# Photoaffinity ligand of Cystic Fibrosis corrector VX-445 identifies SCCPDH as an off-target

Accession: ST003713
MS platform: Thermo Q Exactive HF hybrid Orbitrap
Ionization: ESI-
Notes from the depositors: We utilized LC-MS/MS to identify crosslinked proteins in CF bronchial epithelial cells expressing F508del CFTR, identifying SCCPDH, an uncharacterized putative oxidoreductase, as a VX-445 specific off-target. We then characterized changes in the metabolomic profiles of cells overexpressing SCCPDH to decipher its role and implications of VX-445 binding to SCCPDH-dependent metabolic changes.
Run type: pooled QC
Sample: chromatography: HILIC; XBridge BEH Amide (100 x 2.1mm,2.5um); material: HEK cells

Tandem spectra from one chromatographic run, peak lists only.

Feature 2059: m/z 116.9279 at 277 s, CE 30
[116.9278, 999], [99.9255, 275], [56.0126, 42]

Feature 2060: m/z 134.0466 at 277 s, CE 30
[134.0466, 999], [107.0361, 390], [103.5779, 88], [94.7858, 84], [92.0249, 90], [77.5673, 103]

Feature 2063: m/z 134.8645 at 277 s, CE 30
[134.8647, 999], [68.4747, 16], [65.7731, 18], [54.5146, 16], [52.6608, 14]

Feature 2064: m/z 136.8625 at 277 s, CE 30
[136.8620, 999], [121.0907, 55], [118.9700, 57], [108.8989, 77], [107.0434, 60], [56.0857, 54]

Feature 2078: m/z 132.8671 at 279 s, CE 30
[132.8672, 999], [122.1657, 18], [105.1091, 17], [95.5226, 15], [84.4981, 15], [68.7041, 14], [67.6690, 15], [65.7484, 17], [53.7643, 19]

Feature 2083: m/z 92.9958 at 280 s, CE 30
[92.9958, 999], [73.7073, 122], [66.4205, 126], [65.0143, 219], [58.8658, 117]

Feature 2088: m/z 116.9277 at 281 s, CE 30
[116.9277, 999], [102.1288, 35], [99.9259, 295], [73.0295, 45]

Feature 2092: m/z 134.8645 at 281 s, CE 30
[134.8649, 999], [109.7119, 27], [101.4843, 28], [93.1773, 31], [89.3625, 26], [70.1222, 26], [63.3937, 33]

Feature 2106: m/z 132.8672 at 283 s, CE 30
[132.8673, 999], [80.7611, 30], [78.8657, 36], [61.4389, 28]

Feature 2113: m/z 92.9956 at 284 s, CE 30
[92.9956, 999], [75.8739, 83], [65.0145, 124]

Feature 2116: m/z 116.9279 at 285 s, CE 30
[116.9279, 999], [99.9259, 279], [73.0296, 67]

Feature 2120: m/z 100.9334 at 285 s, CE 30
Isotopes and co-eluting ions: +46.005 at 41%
[100.9335, 999], [96.9343, 272], [80.8916, 290]

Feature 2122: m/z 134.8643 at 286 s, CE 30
[134.8646, 999], [61.8525, 30]

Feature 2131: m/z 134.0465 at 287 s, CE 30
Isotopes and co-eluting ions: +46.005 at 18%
[134.0466, 999], [107.0358, 190], [92.0256, 81], [82.2326, 56], [51.8145, 63]

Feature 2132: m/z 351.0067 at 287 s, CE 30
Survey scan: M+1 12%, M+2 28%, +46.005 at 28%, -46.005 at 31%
[330.9915, 692], [323.0089, 999], [290.9868, 501], [261.0077, 522], [247.0005, 622], [226.9937, 578], [195.8823, 434]

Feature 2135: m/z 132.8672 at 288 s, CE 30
[132.8672, 999], [73.9037, 35], [65.5477, 33], [50.7526, 26]

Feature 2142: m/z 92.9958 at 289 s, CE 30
[92.9955, 999], [88.1375, 70], [65.0143, 95], [59.7648, 55], [53.1630, 57]

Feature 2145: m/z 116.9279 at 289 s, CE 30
[116.9276, 999], [99.9256, 256], [95.1147, 18], [73.0293, 75]

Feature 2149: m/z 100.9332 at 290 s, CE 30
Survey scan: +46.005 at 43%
[100.9336, 796], [99.9258, 999]

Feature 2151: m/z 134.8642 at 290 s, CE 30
[134.8646, 999], [75.1015, 27], [59.9465, 28]

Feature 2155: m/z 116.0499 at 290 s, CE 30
[116.0501, 999], [99.9257, 726], [89.0145, 383]

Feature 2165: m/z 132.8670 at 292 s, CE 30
[132.8671, 999], [108.7048, 36], [98.4772, 37], [51.1599, 33]

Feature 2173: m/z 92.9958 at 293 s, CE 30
[92.9957, 999], [72.9416, 56], [65.0869, 63], [65.0144, 192], [50.9327, 60]

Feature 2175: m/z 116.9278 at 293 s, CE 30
[116.9278, 999], [108.9930, 19], [99.9257, 301], [73.0294, 65]

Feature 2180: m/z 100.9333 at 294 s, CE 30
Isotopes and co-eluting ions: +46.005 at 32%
[100.9335, 999], [80.1455, 198], [67.0074, 185], [61.6639, 187]

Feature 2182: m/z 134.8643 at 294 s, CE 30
[134.8646, 999], [117.9907, 32], [96.0757, 30], [66.9988, 35]

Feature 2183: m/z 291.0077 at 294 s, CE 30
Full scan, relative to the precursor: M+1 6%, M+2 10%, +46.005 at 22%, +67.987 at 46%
[271.0029, 412], [250.9935, 518], [207.0045, 612], [186.9986, 999], [166.9927, 490]

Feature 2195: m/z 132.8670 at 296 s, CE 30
[132.8672, 999], [130.6308, 36], [75.4091, 40], [59.4569, 39]

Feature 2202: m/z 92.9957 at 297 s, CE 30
[92.9956, 999], [78.8779, 90], [65.0147, 206]

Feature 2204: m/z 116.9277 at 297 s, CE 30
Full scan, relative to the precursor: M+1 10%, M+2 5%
[116.9279, 999], [99.9258, 278], [95.9235, 32], [73.0297, 36]

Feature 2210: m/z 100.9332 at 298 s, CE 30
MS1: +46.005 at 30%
[100.9331, 999], [70.3822, 142], [60.7087, 181]

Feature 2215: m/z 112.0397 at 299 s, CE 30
[91.5507, 135], [70.0298, 462], [68.9956, 999], [67.4878, 118], [62.8596, 121], [62.4460, 140], [60.0952, 123]

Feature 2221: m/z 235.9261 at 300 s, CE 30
[211.3682, 999], [146.9382, 882], [103.9197, 782], [102.9482, 569], [89.6001, 553]

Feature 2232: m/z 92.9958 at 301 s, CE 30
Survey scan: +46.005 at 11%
[92.9955, 999], [65.0144, 218], [57.3906, 92]

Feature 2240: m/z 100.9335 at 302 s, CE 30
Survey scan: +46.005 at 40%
[100.9332, 999], [91.3735, 186], [70.9434, 163], [65.5431, 165], [50.5292, 158]

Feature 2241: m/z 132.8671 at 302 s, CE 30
[132.8673, 999], [88.5385, 55], [68.2357, 52], [64.7398, 53]

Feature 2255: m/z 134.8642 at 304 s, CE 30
[134.8647, 999], [85.5728, 26], [75.5945, 28], [66.9987, 27], [58.2948, 29], [56.8147, 28], [51.6411, 33]

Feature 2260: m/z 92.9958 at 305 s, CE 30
[92.9958, 999], [75.0736, 117], [65.0147, 289]

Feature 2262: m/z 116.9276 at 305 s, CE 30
[116.9276, 999], [99.9256, 240], [83.3433, 19], [74.1511, 18]

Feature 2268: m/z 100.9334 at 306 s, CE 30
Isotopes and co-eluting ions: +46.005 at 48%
[100.9333, 999], [98.9439, 171], [93.9716, 162], [54.9495, 139]

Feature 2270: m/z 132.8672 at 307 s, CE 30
[132.8672, 999], [123.3165, 30], [100.4055, 21], [62.2598, 23], [60.7829, 22], [52.1868, 22]

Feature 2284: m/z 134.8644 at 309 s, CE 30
[134.8646, 999], [122.5412, 27], [109.2971, 26], [66.9992, 26], [63.8566, 25], [62.8474, 29], [58.5898, 23], [54.6308, 24]

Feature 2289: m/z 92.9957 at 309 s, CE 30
[92.9956, 999], [66.0795, 107], [65.0144, 210]

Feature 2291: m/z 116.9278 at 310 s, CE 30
[116.9279, 999], [113.8175, 17], [99.9258, 224], [86.8222, 17], [83.7634, 15], [79.5592, 18], [71.2666, 16], [68.7176, 16], [60.8347, 17]

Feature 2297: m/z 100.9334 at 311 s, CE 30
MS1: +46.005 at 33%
[100.9334, 999], [81.0673, 167]

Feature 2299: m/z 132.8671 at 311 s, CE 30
[132.8673, 999], [79.9606, 30], [74.0387, 31], [54.9233, 28]

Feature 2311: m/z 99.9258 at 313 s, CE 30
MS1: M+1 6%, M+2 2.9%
[99.9258, 999]

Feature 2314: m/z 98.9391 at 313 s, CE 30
[98.9392, 999], [69.8470, 570], [62.0349, 581], [60.2841, 588]

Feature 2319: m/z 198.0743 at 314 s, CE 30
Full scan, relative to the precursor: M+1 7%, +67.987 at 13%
[130.0867, 999]

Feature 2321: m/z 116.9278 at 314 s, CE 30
[116.9277, 999], [113.0356, 14], [99.9258, 252], [97.4672, 14], [95.1469, 13], [80.2554, 15], [75.6346, 15], [59.5063, 14], [58.7970, 13]

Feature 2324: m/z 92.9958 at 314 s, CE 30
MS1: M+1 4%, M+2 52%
[92.9957, 999], [65.0145, 183], [59.8984, 87], [51.0422, 83]

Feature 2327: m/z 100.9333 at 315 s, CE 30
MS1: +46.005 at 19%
[100.9333, 999], [69.1781, 143]

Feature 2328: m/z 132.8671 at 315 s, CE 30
[132.8672, 999], [99.4732, 35], [98.7054, 31], [76.3646, 33], [73.0879, 38]

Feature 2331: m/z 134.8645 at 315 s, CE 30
[134.8645, 999], [93.4731, 30], [69.6092, 31], [66.9991, 37], [65.2043, 34]

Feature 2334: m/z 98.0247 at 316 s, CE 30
[98.0248, 999], [94.9895, 871], [70.1427, 943], [53.4002, 747]

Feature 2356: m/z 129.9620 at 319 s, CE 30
[73.5511, 999], [58.6255, 782], [56.6349, 785], [51.4615, 753], [51.1155, 727]

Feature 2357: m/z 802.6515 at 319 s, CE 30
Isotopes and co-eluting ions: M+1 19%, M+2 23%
[433.9392, 57], [406.8382, 56], [382.8465, 78], [380.8442, 103], [298.8812, 193], [296.8827, 423], [212.9204, 140], [167.9835, 50], [164.0064, 62], [130.9571, 77], [128.9588, 999], [110.8739, 58], [104.9412, 53], [79.9342, 54]

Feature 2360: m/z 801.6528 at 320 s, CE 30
[589.0792, 107], [464.8062, 129], [380.8424, 180], [303.3611, 253], [296.8819, 326], [244.2949, 116], [212.9214, 113], [157.0295, 100], [128.9589, 999], [126.0513, 109]

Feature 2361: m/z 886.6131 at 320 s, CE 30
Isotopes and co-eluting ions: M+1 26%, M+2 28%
[720.0809, 53], [466.8047, 57], [382.8427, 147], [380.8449, 219], [298.8829, 193], [296.8827, 476], [212.9219, 102], [141.0745, 44], [130.9568, 76], [128.9590, 999]

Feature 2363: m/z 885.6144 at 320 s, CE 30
[876.2114, 110], [772.0820, 102], [380.8423, 237], [303.3429, 193], [297.8851, 136], [296.8816, 343], [244.2058, 97], [212.9207, 175], [128.9589, 999]

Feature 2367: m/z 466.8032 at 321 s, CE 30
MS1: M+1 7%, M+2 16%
[229.9583, 48], [212.9212, 88], [130.9570, 193], [128.9589, 999]

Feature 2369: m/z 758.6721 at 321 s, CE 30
[296.8847, 542], [249.7877, 300], [212.8612, 418], [128.9592, 999], [101.9671, 311], [93.9287, 297], [72.9092, 339]

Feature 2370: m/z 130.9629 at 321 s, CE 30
[115.9696, 988], [56.2382, 999]

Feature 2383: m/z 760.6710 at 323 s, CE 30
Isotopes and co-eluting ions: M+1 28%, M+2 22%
[716.8844, 248], [333.5813, 291], [221.8303, 258], [128.9593, 999], [110.4137, 286], [78.4256, 269], [70.4709, 279]

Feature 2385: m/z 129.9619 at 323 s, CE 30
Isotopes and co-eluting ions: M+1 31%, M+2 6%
[101.8637, 999], [97.9237, 761], [84.8967, 889]

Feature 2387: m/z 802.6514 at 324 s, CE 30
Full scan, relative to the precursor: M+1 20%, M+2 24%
[466.8003, 37], [382.8419, 101], [380.8451, 118], [303.3661, 35], [298.8806, 206], [296.8823, 426], [214.9193, 37], [212.9207, 144], [130.9572, 85], [128.9587, 999]

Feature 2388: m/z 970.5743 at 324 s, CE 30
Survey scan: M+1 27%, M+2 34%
[548.7650, 32], [466.8064, 74], [464.8048, 96], [382.8434, 169], [380.8435, 275], [298.8803, 155], [296.8824, 491], [250.7733, 31], [212.9213, 106], [130.9572, 92], [128.9587, 999]

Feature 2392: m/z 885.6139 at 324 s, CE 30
[548.7589, 73], [464.8041, 113], [380.8439, 170], [303.3702, 132], [303.3324, 103], [297.8854, 71], [296.8826, 286], [212.9200, 74], [129.9628, 101], [128.9590, 999]

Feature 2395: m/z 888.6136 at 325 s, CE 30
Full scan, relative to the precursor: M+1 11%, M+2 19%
[612.0980, 103], [382.8417, 167], [298.8804, 331], [296.8828, 393], [185.1977, 112], [139.0942, 112], [130.9571, 167], [128.9585, 999], [116.0155, 119], [77.0660, 97], [75.0192, 122], [66.0582, 95], [65.0919, 89]

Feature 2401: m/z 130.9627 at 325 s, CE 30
[117.2641, 999], [115.5096, 969], [107.8711, 863]

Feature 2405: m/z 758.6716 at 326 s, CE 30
[628.9940, 250], [575.7206, 230], [296.8812, 242], [278.0909, 277], [256.7904, 213], [128.9590, 999], [87.0377, 199], [76.0788, 184], [75.9101, 196]

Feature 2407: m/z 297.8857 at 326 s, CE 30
[230.0731, 353], [210.1068, 754], [129.9619, 836], [128.9588, 999]

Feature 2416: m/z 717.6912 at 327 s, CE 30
[455.2741, 309], [376.0139, 264], [198.1123, 248], [143.1372, 270], [129.9624, 315], [128.9587, 999], [51.0410, 230]

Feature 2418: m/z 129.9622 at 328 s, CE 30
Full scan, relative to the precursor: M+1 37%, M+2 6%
[63.6945, 912], [63.6130, 999], [54.0489, 816]

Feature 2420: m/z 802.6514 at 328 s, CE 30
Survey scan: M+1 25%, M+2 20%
[390.4325, 63], [382.8398, 83], [380.8425, 88], [303.3589, 73], [298.8801, 173], [296.8833, 352], [212.9208, 161], [130.9573, 103], [128.9589, 999]

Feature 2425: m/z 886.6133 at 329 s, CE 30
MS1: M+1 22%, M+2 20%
[676.3342, 91], [608.7286, 71], [580.1985, 72], [380.8444, 214], [303.3629, 167], [298.8804, 201], [296.8815, 514], [236.8991, 73], [212.9210, 145], [130.9566, 93], [128.9589, 999]

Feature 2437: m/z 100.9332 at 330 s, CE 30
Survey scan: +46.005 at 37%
[100.9331, 999], [64.8047, 147]

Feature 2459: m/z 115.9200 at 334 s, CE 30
[99.9256, 547], [89.0144, 999], [61.0543, 440]

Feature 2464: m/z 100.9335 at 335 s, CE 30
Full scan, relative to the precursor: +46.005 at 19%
[100.9333, 999], [94.8889, 109], [67.9948, 112], [60.0600, 139]

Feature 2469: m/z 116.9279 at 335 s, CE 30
[116.9277, 999], [99.9257, 236], [73.0294, 42]

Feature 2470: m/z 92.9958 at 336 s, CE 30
[92.9958, 999], [65.9985, 101], [65.0144, 320], [58.0285, 101]

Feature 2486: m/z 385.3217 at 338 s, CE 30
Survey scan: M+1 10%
[341.1837, 999], [274.7616, 666], [157.8646, 561], [152.1190, 599], [135.1374, 592]

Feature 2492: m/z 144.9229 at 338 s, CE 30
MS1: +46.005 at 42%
[104.9949, 999], [80.9959, 798], [73.8457, 928], [71.0120, 807], [68.1687, 881], [57.7976, 795], [56.4547, 859], [52.5637, 857]

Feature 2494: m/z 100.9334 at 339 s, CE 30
[100.9334, 999], [83.6242, 54], [82.2732, 51], [65.2265, 50], [55.5945, 48]

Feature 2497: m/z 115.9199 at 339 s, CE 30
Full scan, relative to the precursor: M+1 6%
[99.9258, 999], [90.0734, 164], [89.0146, 464], [54.0024, 156]

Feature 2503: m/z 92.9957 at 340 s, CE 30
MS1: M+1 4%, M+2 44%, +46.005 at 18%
[92.9956, 999], [82.9782, 115], [65.0144, 177]

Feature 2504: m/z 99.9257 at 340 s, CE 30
[99.9258, 999], [82.1291, 60], [80.3995, 48], [76.3231, 48], [73.0294, 49], [72.1897, 47], [65.1156, 49], [57.4715, 44]

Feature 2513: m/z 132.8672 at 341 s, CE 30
[132.8670, 999], [96.3702, 46], [75.6222, 47], [73.6638, 51], [59.4159, 51], [53.0419, 47]

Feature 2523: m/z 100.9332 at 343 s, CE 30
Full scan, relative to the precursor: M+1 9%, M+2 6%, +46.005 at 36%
[100.9335, 999], [94.4811, 143], [78.6153, 161]

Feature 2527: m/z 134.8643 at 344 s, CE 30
[134.8647, 999], [115.3324, 46], [110.6893, 41], [91.8266, 49], [74.4704, 45], [71.4341, 40], [67.5512, 44], [57.6708, 39], [54.5791, 36], [50.7238, 39], [50.0933, 42]

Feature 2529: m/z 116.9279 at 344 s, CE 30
[116.9277, 999], [99.9258, 229], [82.9217, 19], [73.4444, 20], [55.5479, 17]
